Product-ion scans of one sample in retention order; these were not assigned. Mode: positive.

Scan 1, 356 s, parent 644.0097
644.0092 -> I=100.0
133.0907 -> I=34.5
89.0600 -> I=22.9
169.0889 -> I=22.5
182.0713 -> I=19.8
147.0364 -> I=19.1
240.1178 -> I=18.4
534.0209 -> I=17.7
262.0860 -> I=17.4
504.2870 -> I=16.0
354.2233 -> I=15.7
511.7451 -> I=15.7
521.8176 -> I=15.7
442.0841 -> I=15.4
486.7920 -> I=15.4
560.9950 -> I=15.4
597.4694 -> I=15.4
423.4172 -> I=14.7
219.1373 -> I=14.3
546.8452 -> I=14.3
211.8954 -> I=13.6
232.1279 -> I=13.6

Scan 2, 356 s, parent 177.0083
131.0028 -> I=100.0
149.0116 -> I=93.4
177.0060 -> I=63.9
164.9869 -> I=36.9
167.0271 -> I=21.9
134.0755 -> I=17.2
95.9515 -> I=16.8
100.9931 -> I=16.1
119.0473 -> I=15.3
149.0954 -> I=15.3
124.9733 -> I=15.0
132.0836 -> I=15.0
74.9746 -> I=14.2
137.9467 -> I=13.5
154.9638 -> I=13.5
159.9727 -> I=12.0
158.0019 -> I=11.7
154.9859 -> I=10.6
141.9254 -> I=10.2
133.9288 -> I=9.1
128.9418 -> I=8.0

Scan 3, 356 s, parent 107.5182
93.0214 -> I=100.0
75.0120 -> I=24.3
87.0038 -> I=19.9
86.0070 -> I=19.0
96.0113 -> I=17.1
84.0191 -> I=12.0
95.0127 -> I=11.3
105.9430 -> I=10.9
77.9995 -> I=10.0
80.0149 -> I=8.6
92.0194 -> I=8.6
88.9330 -> I=8.3
102.0250 -> I=8.3
105.0312 -> I=7.9
80.9417 -> I=6.7

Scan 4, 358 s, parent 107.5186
93.0224 -> I=100.0
84.0173 -> I=28.9
95.0141 -> I=24.7
86.0052 -> I=16.7
75.0133 -> I=12.8
80.9428 -> I=11.1
83.9862 -> I=10.6
90.9044 -> I=9.4
102.9976 -> I=9.4
87.0055 -> I=8.9
100.9423 -> I=5.6

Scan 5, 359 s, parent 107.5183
93.0217 -> I=100.0
86.0095 -> I=47.6
87.0049 -> I=45.8
95.0141 -> I=44.3
96.0101 -> I=26.4
75.0099 -> I=25.3
77.9976 -> I=20.5
96.0290 -> I=14.6
84.0160 -> I=13.2
97.9515 -> I=13.2
80.9326 -> I=12.1
102.0261 -> I=9.9

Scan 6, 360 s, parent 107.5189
86.0092 -> I=100.0
93.0242 -> I=94.7
95.0119 -> I=64.6
84.0155 -> I=58.4
87.0063 -> I=43.4
79.0566 -> I=38.9
77.0017 -> I=33.6
90.9029 -> I=33.6
105.0322 -> I=31.9
88.9342 -> I=24.8
80.9312 -> I=10.6

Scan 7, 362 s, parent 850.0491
807.9999 -> I=100.0
809.0093 -> I=22.8
485.4124 -> I=11.5
458.2173 -> I=10.6
718.0024 -> I=10.2
622.0162 -> I=9.7
125.9985 -> I=8.8
475.8478 -> I=8.6
503.9267 -> I=8.3
146.0954 -> I=7.9
283.0036 -> I=7.6
771.3343 -> I=7.6
146.0218 -> I=7.4
700.2283 -> I=7.4
277.8418 -> I=7.2
175.0956 -> I=7.1
191.9511 -> I=7.1
339.9458 -> I=6.9
785.1876 -> I=6.7
175.9931 -> I=6.5
444.9200 -> I=6.5
675.4565 -> I=6.5

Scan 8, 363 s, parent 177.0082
131.0029 -> I=100.0
149.0109 -> I=31.4
158.9690 -> I=21.3
164.9829 -> I=18.2
168.0594 -> I=17.3
79.9838 -> I=14.7
156.0638 -> I=13.3
107.9537 -> I=12.4
105.0728 -> I=11.2
137.9663 -> I=11.2
150.0129 -> I=10.1
150.1309 -> I=10.1
177.0097 -> I=9.8
146.9632 -> I=9.5
152.9762 -> I=9.5
160.0803 -> I=9.5
112.9978 -> I=8.9
136.9347 -> I=8.9
82.9796 -> I=8.6
134.9752 -> I=7.5
134.9297 -> I=7.2
173.0420 -> I=6.9

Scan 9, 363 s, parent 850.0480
808.0015 -> I=100.0
850.0377 -> I=18.6
808.9958 -> I=18.2
299.9250 -> I=17.1
245.9386 -> I=13.1
656.2817 -> I=12.5
432.9346 -> I=12.2
431.9453 -> I=11.4
228.9198 -> I=11.2
367.3651 -> I=10.8
481.0002 -> I=10.0
708.9142 -> I=10.0
553.1331 -> I=9.6
675.9803 -> I=8.6
748.9072 -> I=8.4
366.8425 -> I=8.2
190.1237 -> I=8.0
548.7347 -> I=8.0
246.0023 -> I=7.8
292.9409 -> I=7.6
337.9462 -> I=7.6
445.6546 -> I=7.6

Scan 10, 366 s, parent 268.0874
244.8710 -> I=100.0
221.8564 -> I=42.6
131.0032 -> I=34.1
177.0092 -> I=31.3
241.8443 -> I=26.4
245.0736 -> I=21.8
121.9664 -> I=18.4
212.0452 -> I=17.5
254.8664 -> I=16.9
209.0795 -> I=16.3
219.8556 -> I=16.3
187.1473 -> I=15.6
200.9986 -> I=15.6
158.9408 -> I=15.3
197.9624 -> I=15.3
81.0746 -> I=14.4
261.1454 -> I=14.4
113.0624 -> I=14.1
195.0179 -> I=14.1
221.0931 -> I=13.5
245.9144 -> I=13.5
165.0391 -> I=12.3

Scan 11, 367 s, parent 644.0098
644.0112 -> I=100.0
124.0833 -> I=21.9
628.5387 -> I=19.4
89.0621 -> I=17.7
273.1179 -> I=17.4
186.9350 -> I=16.7
232.1260 -> I=16.7
595.0920 -> I=16.0
108.9607 -> I=15.6
187.1515 -> I=15.6
323.0575 -> I=15.6
389.9641 -> I=15.6
552.0123 -> I=15.6
451.9710 -> I=15.3
557.4321 -> I=15.3
507.0359 -> I=14.9
519.7268 -> I=14.6
157.0045 -> I=14.2
194.9412 -> I=14.2
201.0098 -> I=14.2
561.5032 -> I=14.2
239.1294 -> I=13.9

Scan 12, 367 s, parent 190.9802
149.9527 -> I=100.0
105.9635 -> I=67.0
167.9630 -> I=60.1
151.9497 -> I=24.0
164.9863 -> I=19.9
107.9606 -> I=14.0
148.9917 -> I=14.0
150.9423 -> I=13.5
114.9744 -> I=12.1
121.9658 -> I=10.6
146.9772 -> I=10.2
125.0397 -> I=9.9
131.9612 -> I=9.6
185.9733 -> I=8.0
163.9881 -> I=7.7
106.9680 -> I=6.2
178.9645 -> I=5.5
168.9709 -> I=5.3
169.9618 -> I=5.3
188.9231 -> I=5.3
107.9293 -> I=4.9
183.1039 -> I=4.9

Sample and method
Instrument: maXis 4G
Study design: Plasma from portal vein and peripheral blood of germ-free and specific-pathogen-free mice was profiled to see how the gut microbiota shapes circulating metabolites such as bile acids. Each sample was run undiluted and at 10x dilution.
Run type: blank
Study: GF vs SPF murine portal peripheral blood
